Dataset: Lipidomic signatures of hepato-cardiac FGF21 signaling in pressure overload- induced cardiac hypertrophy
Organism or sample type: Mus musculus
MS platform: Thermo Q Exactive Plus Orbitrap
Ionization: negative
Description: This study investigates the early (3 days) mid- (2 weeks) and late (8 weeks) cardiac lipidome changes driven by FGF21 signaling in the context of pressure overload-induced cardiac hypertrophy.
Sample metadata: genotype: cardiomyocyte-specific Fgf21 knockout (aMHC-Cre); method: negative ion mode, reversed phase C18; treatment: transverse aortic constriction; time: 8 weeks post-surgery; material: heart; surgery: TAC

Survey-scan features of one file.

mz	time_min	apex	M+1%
948.471	6.77	2.1e5	61
746.614	6.77	1.3e5	-
529.031	6.77	8.4e4	-
964.465	6.77	7.9e4	-
230.988	6.77	6.9e4	-
158.892	6.79	3.1e5	-
769.557	6.79	1.2e5	-
355.020	6.79	1.1e5	-
846.570	6.79	8.4e4	-
339.008	6.79	8.2e4	-
609.038	6.79	7.2e4	-
295.001	6.79	7.2e4	-
353.005	6.79	6.7e4	-
493.050	6.79	6.0e4	-
768.556	6.80	2.2e5	45
977.507	6.80	1.4e5	70
915.391	6.80	1.2e5	-
822.567	6.80	9.8e4	66
777.549	6.80	9.0e4	-
415.022	6.80	8.3e4	-
772.529	6.80	7.4e4	-
818.550	6.80	7.3e4	-
365.024	6.80	7.2e4	-
918.392	6.80	6.7e4	-
595.022	6.80	6.5e4	-
793.608	6.80	6.5e4	-
942.555	6.81	1.4e5	66
916.390	6.81	1.4e5	-
854.428	6.81	1.1e5	52
914.389	6.81	1.1e5	-
886.440	6.81	8.5e4	-
910.390	6.81	8.4e4	-
629.025	6.81	7.0e4	-
647.053	6.81	6.6e4	-
225.124	6.81	6.6e4	-
1478.022	6.81	6.1e4	106
887.437	6.82	2.6e5	-
845.567	6.82	1.5e5	-
351.009	6.82	1.1e5	-
913.390	6.82	9.4e4	-
896.564	6.82	8.5e4	-
976.507	6.82	7.4e4	-
265.010	6.82	7.3e4	-
200.997	6.84	9.2e4	-
162.887	6.84	8.3e4	-
162.998	6.84	6.2e4	-
373.011	6.85	8.4e4	-
465.018	6.85	7.3e4	-
235.108	6.85	6.3e4	-
421.012	6.85	6.0e4	-
279.172	6.86	9.6e4	-
874.561	6.86	7.8e4	-
161.888	6.86	7.6e4	-
890.593	6.87	1.9e5	65
241.010	6.87	1.0e5	-
259.001	6.87	7.8e4	-
904.608	6.87	7.4e4	-
222.999	6.87	7.3e4	-
156.065	6.87	7.0e4	-
186.887	6.88	2.3e5	-
565.049	6.88	7.1e4	-
231.005	6.88	6.7e4	-
279.006	6.88	6.3e4	-
818.534	6.90	2.0e5	55
243.077	6.90	1.0e5	-
305.023	6.90	9.0e4	-
333.018	6.90	8.1e4	-
405.017	6.90	8.0e4	-
387.027	6.90	7.0e4	-
166.086	6.90	6.9e4	-
356.999	6.90	6.8e4	-
269.002	6.90	6.7e4	-
308.998	6.90	6.7e4	-
164.888	6.91	1.3e5	-
763.604	6.91	1.0e5	-
291.007	6.91	9.8e4	-
742.632	6.91	8.3e4	-
734.514	6.92	7.9e4	-
519.027	6.92	7.5e4	-
776.561	6.93	9.2e4	48
583.040	6.93	6.1e4	-
762.601	6.94	2.3e5	-
874.463	6.94	6.9e4	-
984.513	6.94	6.1e4	-
792.557	6.95	2.6e5	54
219.113	6.95	1.2e5	-
950.559	6.95	8.4e4	-
768.537	6.95	7.1e4	-
368.999	6.95	6.3e4	-
178.858	6.97	1.4e5	-
186.112	6.97	1.3e5	-
985.511	6.97	7.7e4	96
172.097	6.98	3.8e5	-
851.565	6.98	2.7e5	-
914.456	6.98	1.7e5	39
607.059	6.98	6.2e4	-
242.906	6.99	2.2e5	-
253.119	6.99	7.7e4	-
221.129	7.01	1.5e5	-
912.456	7.01	1.1e5	-
199.850	7.01	1.0e5	-
371.015	7.01	9.7e4	-
832.513	7.01	8.4e4	-
941.406	7.01	7.7e4	-
913.454	7.02	2.8e5	-
840.577	7.02	2.1e5	69
154.991	7.02	6.0e4	-
864.450	7.04	3.8e5	53
839.619	7.04	1.2e5	60
176.858	7.04	1.1e5	-
942.405	7.04	9.1e4	76
212.997	7.04	8.4e4	-
940.406	7.04	7.9e4	-
202.993	7.04	7.1e4	-
381.020	7.05	7.6e4	-
401.006	7.05	6.8e4	-
178.857	7.06	2.5e5	-
210.848	7.06	1.2e5	-
513.019	7.06	6.5e4	-
787.598	7.08	2.7e5	43
746.615	7.08	2.0e5	-
330.857	7.08	1.0e5	-
939.406	7.08	8.2e4	-
338.858	7.08	6.7e4	-
731.488	7.09	2.9e5	58
176.858	7.09	1.4e5	-
782.535	7.09	1.2e5	-
204.878	7.09	6.7e4	-
599.035	7.09	6.6e4	-
212.849	7.11	2.2e5	-
210.848	7.11	1.6e5	-
911.567	7.11	1.4e5	66
813.575	7.11	1.1e5	-
736.551	7.11	1.1e5	-
595.022	7.11	8.4e4	-
208.848	7.11	7.9e4	-
367.004	7.11	7.0e4	-
184.858	7.11	6.2e4	-
252.990	7.11	6.1e4	-
174.955	7.13	1.4e5	-
889.454	7.13	9.2e4	89
621.038	7.13	8.4e4	-
892.389	7.15	1.6e5	-
539.035	7.15	8.2e4	-
745.850	7.15	7.4e4	-
814.501	7.17	2.7e5	50
747.184	7.17	1.4e5	-
327.233	7.17	1.1e5	-
892.535	7.17	1.0e5	-
193.926	7.17	9.9e4	-
894.444	7.19	2.9e5	-
776.543	7.19	1.4e5	-
897.447	7.19	1.4e5	-
150.888	7.19	1.2e5	-
568.495	7.19	9.9e4	-
399.010	7.19	8.6e4	-
760.529	7.19	8.5e4	-
551.033	7.19	8.3e4	-
327.180	7.19	7.8e4	-
171.019	7.19	7.5e4	-
661.068	7.19	7.2e4	-
309.174	7.20	1.7e5	-
176.858	7.20	1.4e5	-
745.840	7.20	1.1e5	-
844.535	7.20	1.1e5	-
878.428	7.20	9.9e4	-
906.551	7.20	9.3e4	-
710.650	7.20	6.6e4	-
265.148	7.21	2.2e5	-
198.863	7.21	1.5e5	-
761.534	7.21	1.1e5	-
326.188	7.22	2.5e5	-
159.977	7.22	1.2e5	-
293.179	7.24	8.5e4	-
267.010	7.24	7.0e4	-
894.566	7.25	3.5e5	56
924.472	7.25	1.8e5	-
1488.043	7.25	1.1e5	78
283.001	7.25	8.1e4	-
160.973	7.25	8.0e4	-
419.033	7.25	7.8e4	-
297.147	7.25	7.2e4	-
463.023	7.25	6.9e4	-
729.616	7.26	3.8e5	-
176.858	7.26	2.3e5	-
208.848	7.26	1.5e5	-
179.856	7.26	1.3e5	-
763.604	7.26	1.3e5	-
181.856	7.26	9.5e4	-
188.997	7.26	8.8e4	-
184.858	7.26	8.6e4	-
367.004	7.26	7.7e4	-
279.164	7.26	7.4e4	-
495.029	7.26	7.0e4	-
804.567	7.26	6.8e4	-
842.455	7.26	6.6e4	-
214.993	7.28	1.0e5	-
595.023	7.28	6.4e4	-
746.615	7.29	3.1e5	28
781.503	7.29	3.1e5	46
954.403	7.29	1.5e5	-
401.006	7.29	7.8e4	-
561.037	7.29	7.3e4	-
234.999	7.29	6.1e4	-
725.642	7.31	2.8e5	53
210.848	7.31	2.5e5	-
179.859	7.31	2.5e5	-
182.855	7.31	1.8e5	-
925.453	7.31	8.1e4	-
201.879	7.31	8.1e4	-
577.031	7.31	6.9e4	-
230.988	7.31	6.4e4	-
487.020	7.31	6.1e4	-
840.449	7.34	3.2e5	62
391.226	7.34	6.3e4	-
245.004	7.34	6.2e4	-
209.849	7.36	2.2e5	-
206.850	7.36	1.9e5	-
214.851	7.36	1.6e5	-
916.405	7.36	8.5e4	-
311.164	7.36	8.3e4	-
212.845	7.36	8.2e4	-
709.647	7.36	7.7e4	-
915.406	7.36	7.6e4	-
808.550	7.36	6.6e4	-
164.996	7.36	6.0e4	-
158.892	7.37	2.9e5	-
888.450	7.37	2.8e5	62
214.846	7.37	1.3e5	-
180.855	7.37	1.2e5	-
356.999	7.37	6.6e4	-
599.035	7.37	6.1e4	-
870.460	7.39	1.9e5	65
835.569	7.39	1.1e5	-
787.598	7.39	6.3e4	-
178.858	7.40	3.7e5	-
803.543	7.40	3.1e5	28
840.517	7.40	2.2e5	56
816.557	7.40	8.5e4	-
225.124	7.40	7.6e4	-
174.860	7.41	3.9e5	-
177.859	7.41	3.9e5	-
920.460	7.41	2.4e5	-
182.860	7.41	2.3e5	-
210.848	7.41	2.2e5	-
211.849	7.41	1.3e5	-
734.514	7.41	1.1e5	-
161.912	7.41	1.1e5	-
211.846	7.41	9.7e4	-
868.599	7.41	8.7e4	-
701.584	7.41	6.8e4	-
525.019	7.41	6.1e4	-
327.181	7.41	6.0e4	-
669.039	7.41	6.0e4	-
330.858	7.42	2.0e5	-
474.286	7.42	9.9e4	-
209.880	7.42	8.0e4	-
202.993	7.42	7.4e4	-
304.866	7.42	7.2e4	-
397.031	7.42	6.6e4	-
731.623	7.42	6.4e4	-
158.081	7.44	4.0e5	-
245.824	7.44	2.4e5	-
221.129	7.44	1.1e5	-
219.113	7.44	1.1e5	-
205.877	7.44	1.1e5	-
204.878	7.44	9.8e4	-
251.140	7.44	6.1e4	-
336.856	7.45	3.3e5	15
839.619	7.45	1.6e5	73
311.164	7.45	1.5e5	-
387.027	7.45	8.9e4	-
176.071	7.45	7.7e4	-
938.449	7.45	7.6e4	-
166.086	7.45	7.4e4	-
779.543	7.45	7.0e4	-
607.023	7.45	6.6e4	-
778.540	7.45	6.5e4	-
762.566	7.45	6.2e4	-
911.430	7.45	6.1e4	-
265.011	7.45	6.1e4	-
395.016	7.45	6.1e4	-
867.596	7.46	2.8e5	-
248.826	7.46	2.4e5	-
159.974	7.46	2.4e5	-
334.856	7.46	2.4e5	-
333.857	7.46	2.0e5	-
207.878	7.46	1.3e5	-
279.172	7.46	1.1e5	-
547.022	7.46	6.3e4	-
240.825	7.48	3.5e5	-
242.823	7.48	2.3e5	-
258.901	7.48	1.7e5	-
156.980	7.48	1.1e5	-
415.021	7.48	7.7e4	-
156.065	7.48	6.2e4	-
507.028	7.48	6.1e4	-
332.856	7.49	1.1e5	-
212.997	7.49	8.2e4	-
308.998	7.49	6.2e4	-
247.824	7.51	7.3e4	-
244.823	7.52	4.2e5	-
172.097	7.52	3.9e5	-
766.531	7.52	3.8e5	17
199.850	7.52	2.9e5	-
338.858	7.52	1.3e5	-
335.857	7.52	1.3e5	-
216.853	7.52	1.2e5	-
243.906	7.52	9.9e4	-
848.455	7.52	7.5e4	55
1207.770	7.54	3.0e5	67
201.858	7.54	2.8e5	-
247.000	7.54	1.2e5	-
192.988	7.54	7.9e4	-
835.533	7.54	7.8e4	-
202.856	7.54	7.3e4	-
437.023	7.54	7.0e4	-
870.551	7.54	6.4e4	-
230.987	7.55	6.3e4	-
752.525	7.56	7.6e4	-
897.461	7.56	7.5e4	64
864.450	7.56	6.6e4	-
219.004	7.56	6.5e4	-
244.897	7.58	1.6e5	-
245.895	7.58	1.4e5	-
243.899	7.59	3.9e5	-
212.910	7.59	9.7e4	-
183.916	7.59	8.8e4	-
323.013	7.59	8.8e4	-
198.903	7.59	7.8e4	-
226.994	7.59	7.1e4	-
341.858	7.59	6.5e4	-
227.907	7.59	6.4e4	-
162.998	7.60	7.1e4	-
371.015	7.60	7.0e4	-
843.593	7.62	2.6e5	-
209.003	7.62	6.0e4	-
762.601	7.63	2.0e5	-
342.856	7.63	1.0e5	-
913.454	7.63	9.3e4	-
742.633	7.63	8.0e4	-
337.030	7.63	7.8e4	-
170.986	7.65	1.1e5	-
355.020	7.65	1.1e5	-
405.017	7.65	8.0e4	-
451.039	7.65	7.7e4	-
373.011	7.66	9.6e4	-
152.996	7.66	6.6e4	-
515.015	7.66	6.3e4	-
519.027	7.66	6.2e4	-
527.035	7.66	6.1e4	-
204.989	7.67	8.3e4	-
497.025	7.67	6.9e4	-
238.932	7.67	6.4e4	-
230.988	7.67	6.0e4	-
1027.523	7.68	2.5e5	-
1026.523	7.68	1.9e5	-
801.549	7.68	1.2e5	-
351.009	7.68	7.1e4	-
579.028	7.68	6.7e4	-
365.025	7.68	6.2e4	-
757.503	7.68	6.1e4	-
864.612	7.69	1.2e5	-
511.040	7.69	8.1e4	-
383.015	7.69	7.4e4	-
529.031	7.69	7.1e4	-
158.885	7.71	3.9e5	-
155.886	7.71	3.5e5	-
206.942	7.71	2.9e5	-
200.939	7.71	2.8e5	-
224.880	7.71	2.2e5	-
235.930	7.71	6.5e4	-
157.884	7.73	2.3e5	-
178.887	7.73	1.7e5	-
180.972	7.73	1.1e5	-
327.233	7.73	9.9e4	-
163.888	7.73	7.5e4	-
284.997	7.73	6.3e4	-
203.940	7.74	3.4e5	-
232.929	7.74	9.8e4	-
189.888	7.76	4.2e5	-
220.877	7.76	3.1e5	-
819.553	7.76	2.9e5	-
216.879	7.76	2.7e5	-
219.878	7.76	2.6e5	-
160.885	7.76	2.3e5	-
163.886	7.76	2.2e5	-
1028.523	7.76	2.0e5	40
243.077	7.76	1.5e5	-
172.888	7.76	1.4e5	-
214.993	7.76	1.1e5	-
469.029	7.76	1.1e5	-
947.582	7.76	1.1e5	-
672.498	7.76	1.0e5	-
174.887	7.76	7.7e4	-
221.878	7.77	3.1e5	-
887.565	7.77	2.0e5	-
218.877	7.77	1.7e5	-
283.264	7.77	1.3e5	-
175.888	7.77	1.2e5	-
